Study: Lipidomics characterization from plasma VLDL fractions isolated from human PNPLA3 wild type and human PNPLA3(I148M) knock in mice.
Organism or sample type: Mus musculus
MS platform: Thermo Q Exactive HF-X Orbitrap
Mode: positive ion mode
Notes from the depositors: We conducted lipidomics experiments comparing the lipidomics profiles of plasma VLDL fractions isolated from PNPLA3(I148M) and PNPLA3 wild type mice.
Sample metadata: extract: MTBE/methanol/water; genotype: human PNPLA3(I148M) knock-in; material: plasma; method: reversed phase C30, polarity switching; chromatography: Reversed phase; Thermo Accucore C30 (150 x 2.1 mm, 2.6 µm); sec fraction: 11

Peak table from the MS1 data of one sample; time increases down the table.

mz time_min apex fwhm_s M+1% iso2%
238.1650 1.11 1.4e5 13 - -
254.0940 1.11 1.0e5 15 - -
251.1254 1.13 2.5e5 14 - -
281.1358 1.13 2.1e5 15 - -
255.1203 1.13 2.1e5 10 - -
311.1464 1.13 2.0e5 12 - -
235.1302 1.13 2.0e5 12 - -
301.1623 1.13 1.8e5 13 - -
323.1464 1.13 1.7e5 13 - -
258.1699 1.13 1.7e5 13 - -
250.1653 1.13 1.6e5 10 - -
239.0891 1.13 1.5e5 6 - -
246.1700 1.13 1.4e5 15 - -
327.1412 1.13 1.4e5 9 - -
224.1496 1.13 1.3e5 16 - -
376.3186 1.13 1.3e5 21 - -
212.1645 1.13 1.3e5 17 - -
241.1427 1.13 1.1e5 12 - -
300.1805 1.13 1.0e5 8 - -
311.2556 1.13 9.7e4 17 - -
227.1269 1.13 9.6e4 13 - -
216.1288 1.14 3.9e5 9 - -
265.1410 1.14 3.3e5 11 - -
209.1009 1.14 3.3e5 13 - -
329.1934 1.14 2.6e5 10 - -
283.1517 1.14 2.6e5 13 - -
325.1621 1.14 2.3e5 13 - -
303.1177 1.14 2.0e5 25 - -
307.1514 1.14 1.7e5 10 - -
222.1470 1.14 1.7e5 10 - -
259.1516 1.14 1.7e5 14 - -
327.1780 1.14 1.5e5 18 - -
350.2666 1.14 1.5e5 22 - -
331.1126 1.14 1.5e5 12 - -
244.1543 1.14 1.3e5 14 - -
339.1778 1.14 1.2e5 36 - -
225.1098 1.14 1.1e5 11 - -
249.1099 1.14 1.1e5 7 - -
253.1276 1.14 1.0e5 13 - -
276.1066 1.14 1.0e5 13 - -
341.1570 1.14 1.0e5 11 - -
305.1727 1.14 9.8e4 10 - -
374.3028 1.14 9.7e4 16 - -
225.1486 1.16 2.6e5 11 - -
331.2086 1.16 2.1e5 10 - -
266.1728 1.16 2.0e5 11 - -
210.1701 1.16 2.0e5 11 - -
313.1619 1.16 1.9e5 12 - -
260.2010 1.16 1.7e5 12 - -
329.1570 1.16 1.7e5 13 - -
268.2117 1.16 1.6e5 11 - -
291.1566 1.16 1.5e5 13 - -
293.1361 1.16 1.5e5 11 - -
260.1856 1.16 1.4e5 14 - -
206.1176 1.16 1.3e5 13 - -
228.1595 1.16 1.2e5 14 - -
234.1489 1.16 1.0e5 12 - -
272.1551 1.16 1.0e5 9 - -
270.1553 1.16 9.7e4 21 - -
259.0941 1.17 3.4e5 11 - -
254.1364 1.17 3.2e5 10 - -
267.1571 1.17 3.1e5 13 - -
269.1358 1.17 2.9e5 9 - -
232.1545 1.17 2.2e5 12 - -
256.1907 1.17 2.0e5 25 - -
466.1755 1.17 1.9e5 6 - -
297.1672 1.17 1.8e5 13 - -
309.2271 1.17 1.6e5 9 - -
263.1489 1.17 1.6e5 10 - -
415.1685 1.17 1.6e5 7 - -
297.1308 1.17 1.5e5 12 - -
264.1807 1.17 1.5e5 11 - -
273.1316 1.17 1.4e5 16 - -
263.1622 1.17 1.3e5 11 - -
265.2011 1.17 1.2e5 12 - -
288.1802 1.17 1.1e5 15 - -
350.2173 1.17 1.1e5 7 - -
358.2070 1.17 1.1e5 12 - -
209.1171 1.17 1.0e5 12 - -
385.1830 1.17 1.0e5 9 - -
384.2957 1.17 9.9e4 9 - -
337.1618 1.17 9.7e4 9 - -
309.2041 1.17 9.6e4 52 - -
243.1565 1.19 3.4e5 11 - -
230.1751 1.19 3.3e5 11 - -
350.1809 1.19 3.2e5 10 - -
293.1958 1.19 2.4e5 11 - -
280.1766 1.19 2.4e5 11 - -
256.1541 1.19 2.3e5 12 - -
269.1725 1.19 1.9e5 25 - -
302.1959 1.19 1.8e5 13 - -
206.1540 1.19 1.7e5 14 - -
216.1594 1.19 1.6e5 14 - -
308.2067 1.19 1.4e5 11 - -
260.1492 1.19 1.4e5 12 - -
211.1691 1.19 1.4e5 14 - -
249.1468 1.19 1.2e5 16 - -
280.1687 1.19 1.2e5 7 - -
353.1935 1.19 1.2e5 17 - -
237.1114 1.19 1.1e5 17 - -
